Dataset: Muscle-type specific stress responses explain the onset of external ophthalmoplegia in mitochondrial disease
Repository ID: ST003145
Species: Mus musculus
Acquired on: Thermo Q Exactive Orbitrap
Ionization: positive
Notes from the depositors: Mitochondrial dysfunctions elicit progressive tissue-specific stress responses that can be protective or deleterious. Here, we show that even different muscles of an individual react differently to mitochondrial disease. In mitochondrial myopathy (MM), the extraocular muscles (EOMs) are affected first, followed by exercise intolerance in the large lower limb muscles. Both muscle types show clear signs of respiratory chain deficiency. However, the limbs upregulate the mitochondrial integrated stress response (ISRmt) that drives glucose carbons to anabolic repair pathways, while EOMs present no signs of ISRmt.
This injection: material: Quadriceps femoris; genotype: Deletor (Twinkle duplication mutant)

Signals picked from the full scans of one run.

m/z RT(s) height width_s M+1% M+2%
288.993 593 2.8e6 10 - -
126.028 593 2.1e6 7 - -
727.542 593 6.8e5 6 - -
148.004 593 4.6e5 9 - -
583.012 593 4.3e5 8 - -
55.673 594 6.2e5 5 - -
437.068 594 4.7e5 9 - -
59.890 594 4.5e5 8 - -
643.107 595 1.8e6 5 - -
789.051 595 1.6e6 9 40 -
645.058 595 9.6e5 7 - -
295.027 595 8.5e5 10 - -
707.565 595 7.8e5 5 - -
646.057 595 7.2e5 5 - -
395.074 595 7.1e5 8 - -
80.964 595 6.9e5 7 - -
69.563 595 4.0e5 6 - -
751.094 596 1.7e6 7 - -
72.055 596 1.2e6 5 - -
343.165 596 1.1e6 8 - -
145.044 596 1.0e6 10 - -
768.120 596 7.3e5 7 - -
169.044 596 5.8e5 8 - -
127.019 598 1.9e6 14 - -
131.955 598 1.3e6 5 - -
57.045 598 1.1e6 8 - -
125.984 599 1.5e6 10 - -
757.149 599 1.4e6 6 - -
670.090 599 1.2e6 5 - -
590.113 599 9.6e5 6 - -
57.045 601 2.3e6 8 - -
261.145 601 2.3e6 12 - -
465.099 601 1.8e6 7 - -
458.018 601 1.1e6 12 - -
91.687 601 4.8e5 9 - -
763.203 602 1.5e6 5 - -
382.106 602 1.3e6 9 - -
634.131 602 8.9e5 9 - -
769.259 603 1.8e6 6 - -
775.313 605 1.9e6 6 - -
394.216 606 2.7e6 8 - -
115.050 606 1.8e6 20 - -
688.255 606 1.5e6 5 - -
781.368 606 1.4e6 6 - -
656.354 607 1.9e6 6 - -
245.136 607 8.2e5 12 - -
57.045 609 1.9e6 8 - -
152.022 610 1.8e6 12 - -
132.058 611 2.5e6 7 - -
131.916 611 2.4e6 12 - -
132.200 611 2.2e6 13 - -
278.146 611 2.1e6 8 - -
295.048 611 2.0e6 16 - -
333.003 611 1.2e6 7 - -
132.093 613 2.2e6 6 - -
132.046 613 1.6e6 3 - -
230.096 613 1.1e6 5 - -
191.066 613 8.9e5 9 - -
229.022 614 2.1e6 7 - -
477.117 614 1.9e6 5 - -
354.058 614 1.2e6 5 - -
129.066 614 1.0e6 9 - -
433.106 614 6.8e5 6 - -
110.027 615 2.5e6 9 - -
148.074 615 1.8e6 9 - -
293.145 615 7.2e5 5 - -
101.071 616 2.2e6 10 - -
615.174 616 9.2e5 5 - -
115.070 616 7.4e5 14 - -
454.160 616 6.9e5 6 - -
171.077 617 1.3e6 10 - -
131.916 617 1.2e6 5 - -
179.049 617 1.1e6 10 - -
224.986 617 8.9e5 7 - -
147.071 618 1.3e6 7 - -
343.165 618 1.2e6 12 - -
87.055 618 1.0e6 26 - -
260.944 618 8.7e5 8 - -
194.118 618 5.8e5 17 - -
421.959 618 5.5e5 7 - -
291.065 618 3.6e5 5 - -
171.017 620 1.7e6 7 - -
208.973 620 1.6e6 7 - -
377.099 620 1.5e6 6 - -
82.053 620 1.2e6 19 - -
96.928 620 1.0e6 8 - -
178.874 620 8.3e5 8 - -
102.128 620 7.6e5 10 - -
79.990 620 5.2e5 9 - -
72.081 620 5.1e5 12 - -
113.107 620 4.3e5 3 - -
76.022 620 3.6e5 6 - -
148.083 620 3.4e5 5 - -
250.051 621 2.1e6 7 - -
190.119 621 1.7e6 8 - -
222.113 621 6.2e5 10 - -
233.077 621 5.9e5 6 - -
169.060 621 5.8e5 7 - -
305.024 622 3.5e5 6 - -
88.076 623 1.2e6 10 - -
121.069 623 2.6e5 9 - -
222.030 624 1.4e6 9 - -
56.778 625 9.4e5 6 - -
125.000 625 5.8e5 5 - -
58.065 625 4.5e5 6 - -
309.060 627 2.1e6 10 - -
358.184 627 8.7e5 15 - -
81.045 627 6.7e5 15 - -
266.067 627 6.4e5 14 - -
102.055 628 1.7e6 12 - -
227.136 628 1.0e6 15 - -
226.749 628 5.7e5 12 - -
534.198 628 5.2e5 14 - -
185.070 628 4.7e5 9 - -
227.480 628 4.5e5 13 - -
182.093 628 4.4e5 12 - -
288.075 628 3.1e5 20 - -
497.211 629 1.3e6 9 28 -
114.562 629 1.1e6 7 - -
72.044 629 1.1e6 7 - -
152.082 629 1.0e6 12 - -
95.060 629 9.7e5 12 - -
138.066 629 5.6e5 16 - -
211.085 629 4.0e5 15 - -
82.053 630 2.3e6 15 - -
180.077 630 1.8e6 13 - -
122.071 630 1.3e6 12 - -
56.778 630 1.2e6 8 - -
439.205 630 5.4e5 10 - -
226.840 630 5.2e5 10 - -
272.101 630 4.5e5 10 - -
268.071 630 4.2e5 14 - -
157.074 630 4.0e5 7 - -
86.097 630 3.5e5 20 - -
679.327 631 9.4e5 7 - -
192.077 631 9.3e5 10 - -
81.045 631 8.9e5 14 - -
146.072 631 8.2e5 8 - -
442.170 631 6.7e5 7 - -
116.071 631 6.4e5 16 - -
227.389 631 4.8e5 10 - -
74.060 631 4.6e5 50 - -
94.052 631 3.2e5 13 - -
86.060 632 1.6e6 12 - -
87.044 632 1.4e6 10 - -
249.096 632 1.4e6 15 - -
139.051 632 4.0e5 12 - -
166.098 632 3.8e5 16 - -
93.045 632 3.0e5 13 - -
55.018 632 2.8e5 15 - -
156.139 634 4.2e5 14 - -
362.086 634 3.9e5 15 - -
290.110 634 3.3e5 6 - -
91.058 636 9.0e5 10 - -
144.066 636 5.0e5 10 - -
119.090 636 3.6e5 7 - -
116.107 636 2.7e5 31 - -
327.166 636 2.6e5 9 - -
242.077 637 1.5e6 8 - -
384.115 637 4.4e5 8 - -
79.990 637 1.5e5 12 - -
162.076 638 2.7e6 8 8 -
60.045 638 2.4e6 9 - -
176.056 638 2.0e6 7 - -
132.073 638 1.5e6 10 - -
88.039 638 1.5e6 5 - -
203.223 638 1.4e6 29 19 -
158.045 638 5.9e5 7 - -
146.118 638 3.6e5 12 - -
69.045 638 3.2e5 35 - -
148.080 638 3.2e5 16 - -
302.135 638 1.5e5 7 - -
102.066 638 1.5e5 29 - -
438.202 639 2.1e6 22 - -
285.120 639 1.1e6 10 13 -
562.094 639 2.8e5 6 - -
177.062 639 1.7e5 6 - -
125.071 639 1.6e5 8 - -
276.167 641 5.7e5 8 - -
211.119 641 5.2e5 10 - -
148.097 641 3.1e5 14 - -
249.108 641 2.8e5 7 - -
196.170 641 1.7e5 8 - -
309.130 641 1.6e5 10 - -
272.172 641 1.5e5 7 - -
59.061 642 1.8e6 33 - -
250.051 642 1.6e6 10 9 -
124.087 642 6.1e5 33 - -
161.129 642 3.5e5 9 - -
448.166 642 2.9e5 7 - -
249.637 642 2.8e5 12 - -
113.107 642 2.6e5 9 - -
209.957 642 1.8e5 6 - -
88.039 643 1.9e6 7 - -
117.066 643 7.1e5 8 - -
218.150 643 6.3e5 8 - -
112.051 643 6.1e5 10 - -
343.165 643 4.0e5 13 - -
273.119 643 3.9e5 12 - -
248.161 643 3.0e5 7 - -
115.070 643 2.7e5 17 - -
213.094 643 2.3e5 29 - -
239.081 643 2.1e5 8 - -
150.076 643 2.0e5 19 - -
77.036 643 1.8e5 6 - -
214.068 643 1.8e5 8 - -
242.127 643 1.2e5 8 - -
116.034 644 7.8e5 8 - -
527.071 644 6.3e5 9 - -
180.062 644 5.8e5 9 - -
74.024 644 4.7e5 7 - -
176.092 644 3.4e5 9 - -
256.070 644 2.9e5 10 - -
201.054 644 2.0e5 13 - -
265.051 644 1.5e5 6 - -
333.178 644 1.4e5 7 - -
101.071 644 1.3e5 42 - -
245.061 645 1.7e6 10 23 -
328.126 645 9.5e5 8 19 -
246.156 645 7.8e5 10 - -
76.041 645 5.2e5 6 - -
164.092 645 4.6e5 9 - -
476.161 645 4.5e5 10 - -
360.061 645 4.1e5 12 - -
216.057 645 2.2e5 9 - -
511.097 645 1.3e5 8 - -
378.072 646 1.1e6 10 14 -
201.087 646 3.3e5 10 - -
429.202 646 2.7e5 10 - -
380.124 646 2.1e5 9 - -
418.156 647 1.1e6 10 18 -
116.071 647 9.2e5 21 10 -
264.040 647 6.2e5 9 - -
387.191 647 5.3e5 9 - -
159.069 647 3.2e5 7 - -
200.103 647 3.0e5 12 - -
158.093 647 2.9e5 12 - -
144.982 647 2.5e5 23 - -
560.079 647 2.2e5 10 - -
393.209 647 2.0e5 6 - -
219.111 647 1.8e5 9 - -
220.093 647 1.7e5 7 - -
140.144 647 1.3e5 9 - -
351.199 649 1.4e6 8 21 -
113.071 649 1.3e6 10 - -
258.109 649 7.6e5 12 - -
115.087 649 6.6e5 10 - -
204.123 649 5.2e5 8 - -
160.133 649 5.0e5 7 - -
348.071 649 4.9e5 35 - -
87.079 649 3.4e5 6 - -
248.032 649 2.7e5 21 - -
128.018 649 2.6e5 6 - -
130.098 649 2.2e5 12 - -
232.093 649 1.9e5 13 - -
275.135 649 1.8e5 10 - -
115.123 649 1.6e5 26 - -
196.081 649 1.5e5 21 - -
224.128 650 1.9e6 41 17 -
70.065 650 1.7e6 9 - -
173.021 650 1.5e6 9 - -
98.984 650 4.9e5 12 - -
249.064 650 3.6e5 10 - -
136.062 650 3.2e5 40 - -
141.066 650 3.2e5 12 - -
400.075 650 2.9e5 7 - -
306.059 650 2.8e5 8 - -
97.028 650 2.5e5 5 - -
85.028 650 2.1e5 18 - -
309.228 650 2.0e5 44 - -
149.024 650 1.8e5 19 - -
246.080 650 1.7e5 22 - -
326.254 650 1.4e5 16 - -
59.061 651 1.7e6 5 - -
177.101 651 1.5e6 12 7 -
247.048 651 4.6e5 26 - -
202.180 651 4.2e5 24 - -
160.074 651 3.7e5 9 - -
453.138 651 2.8e5 13 - -
187.012 651 2.8e5 9 - -
163.060 651 2.7e5 18 - -
114.055 651 2.4e5 12 - -
166.086 651 1.9e5 110 - -
209.154 651 1.6e5 22 - -
168.069 651 1.4e5 15 - -
174.016 651 1.3e5 6 - -
172.097 651 1.3e5 10 - -
194.085 652 2.3e6 36 - -
176.113 652 8.2e5 10 - -
284.053 652 7.0e5 9 - -
302.064 652 6.0e5 9 - -
248.053 652 5.0e5 12 - -
268.983 652 3.6e5 9 - -
176.165 652 3.2e5 12 - -
176.039 652 2.5e5 12 - -
276.119 653 1.7e6 12 11 10
231.027 653 1.3e6 9 - -
205.082 653 9.9e5 12 - -
116.011 653 6.4e5 10 - -
195.006 653 6.1e5 9 - -
222.113 653 5.7e5 34 - -
298.097 653 3.2e5 18 - -
259.093 653 2.6e5 8 - -
172.116 653 2.4e5 33 - -
376.145 653 2.3e5 14 - -
332.086 653 2.2e5 9 - -
145.050 653 2.0e5 19 - -
353.015 653 1.9e5 11 - -
300.646 653 1.3e5 4 - -
315.059 654 1.9e6 11 10 -
342.070 654 9.3e5 11 - -
608.090 654 7.0e5 11 20 -
339.070 654 6.8e5 12 - -
362.999 654 3.8e5 12 - -
625.116 654 2.7e5 12 - -
133.050 654 2.1e5 7 - -
193.134 654 1.9e5 19 - -
115.039 654 1.7e5 6 - -
130.061 654 1.6e5 8 - -
282.119 654 1.5e5 15 - -
326.117 654 1.4e5 20 - -
147.077 656 2.5e6 14 - -
270.101 656 1.9e6 12 - -
212.043 656 4.2e5 7 - -
204.087 656 2.8e5 14 - -
443.135 656 2.3e5 13 - -
101.035 656 1.4e5 8 - -
319.125 656 1.2e5 11 - -
332.157 657 1.1e6 9 10 -
212.085 657 2.3e5 13 - -
59.061 658 2.1e6 8 2 -
325.113 658 1.1e6 18 - -
615.155 658 2.9e5 9 26 -
324.060 658 2.7e5 12 - -
250.094 658 2.7e5 12 - -
260.053 658 1.5e5 8 - -
327.048 658 1.5e5 9 - -
462.896 658 1.2e5 12 - -
381.080 659 2.7e6 8 11 7
104.071 659 2.6e6 4 - -
90.055 659 1.7e6 12 - -
388.182 659 6.4e5 12 18 -
342.140 659 5.7e5 16 17 -
365.106 659 4.7e5 13 16 -
187.072 659 2.8e5 8 - -
446.187 659 1.3e5 8 - -
286.096 659 1.3e5 8 - -
123.041 660 1.1e6 33 6 17
191.067 660 7.3e5 8 - -
157.074 660 2.1e5 9 - -
257.153 660 2.1e5 20 20 -
139.018 660 1.3e5 26 - -
123.055 662 1.9e6 59 - -
174.149 662 1.6e6 15 9 -
190.108 662 7.2e5 40 - -
110.071 662 6.1e5 12 - -
148.097 662 5.4e5 11 - -
97.040 662 4.9e5 47 - -
177.087 662 4.2e5 8 - -
164.067 662 4.2e5 22 - -
162.076 662 3.7e5 9 - -
212.087 662 3.5e5 12 - -
212.106 662 2.3e5 13 - -
284.197 662 2.0e5 18 - -
59.061 663 2.2e6 9 - -
176.067 663 9.6e5 7 10 -
262.104 663 7.1e5 11 16 -
313.151 663 6.9e5 9 13 -
230.043 663 4.5e5 28 - -
232.130 663 3.7e5 8 - -
310.087 663 2.8e5 40 - -
255.065 663 2.5e5 8 - -
58.065 663 1.8e5 12 - -
89.071 663 1.4e5 27 - -
124.041 663 1.4e5 18 - -
256.166 663 1.3e5 14 - -
235.093 664 4.4e5 10 - -
691.171 665 4.9e5 8 18 -
245.042 665 2.1e5 9 - -
428.037 666 2.4e6 14 12 -
387.010 666 2.2e6 17 11 -
347.230 666 6.7e5 13 - -
427.032 666 4.2e5 17 - -
560.143 666 3.4e5 16 - -
115.039 666 2.6e5 3 - -
504.125 666 2.3e5 17 - -
121.069 666 1.4e5 16 - -
412.051 667 6.8e5 17 - -
735.056 667 2.5e5 14 - -
776.084 667 2.4e5 12 - -
331.044 667 1.7e5 15 - -
719.078 667 1.6e5 12 - -
414.048 667 1.4e5 13 - -
349.026 669 7.1e5 16 - -
349.013 669 3.0e5 12 - -
137.039 669 2.8e5 13 - -
139.050 669 2.7e5 13 - -
234.071 669 2.4e5 13 - -
178.073 669 1.8e5 6 - -
137.041 670 9.4e5 12 - -
